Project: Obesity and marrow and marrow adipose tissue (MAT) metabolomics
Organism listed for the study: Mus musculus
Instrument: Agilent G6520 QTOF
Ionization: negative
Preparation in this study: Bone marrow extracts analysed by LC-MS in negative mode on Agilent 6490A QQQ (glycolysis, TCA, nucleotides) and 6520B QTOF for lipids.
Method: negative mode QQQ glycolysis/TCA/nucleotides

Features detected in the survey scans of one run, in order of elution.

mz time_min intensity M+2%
842.028 20.32 5.7e2 -
663.981 20.32 4.8e2 -
824.007 20.32 4.5e2 -
804.039 20.34 7.9e2 -
325.016 20.34 4.0e2 -
501.271 20.35 6.9e2 -
346.055 20.37 7.3e2 -
822.018 20.39 5.8e2 -
1018.093 20.40 1.0e3 -
557.079 20.40 4.8e2 -
410.081 20.42 7.0e2 -
272.959 20.42 4.6e2 -
290.969 20.42 3.6e2 -
697.999 20.44 1.1e3 -
621.242 20.44 1.0e3 -
339.490 20.44 9.7e2 -
750.058 20.44 6.3e2 -
761.047 20.44 4.6e2 -
820.047 20.45 9.6e2 -
425.093 20.45 8.7e2 -
705.985 20.45 8.6e2 -
408.011 20.45 6.5e2 -
764.560 20.45 5.2e2 -
692.542 20.45 4.4e2 -
318.516 20.45 4.0e2 -
168.990 20.45 3.5e2 -
484.964 20.47 9.9e2 -
657.978 20.47 8.9e2 -
241.979 20.47 8.7e2 -
624.017 20.47 7.5e2 -
116.069 20.47 5.5e2 -
281.248 20.49 9.3e2 -
67.019 20.49 7.5e2 -
643.006 20.49 6.2e2 -
130.995 20.49 4.5e2 -
192.150 20.49 3.0e2 -
434.300 20.50 3.6e2 -
213.000 20.52 6.3e2 -
426.020 20.52 5.8e2 -
378.991 20.55 8.2e2 -
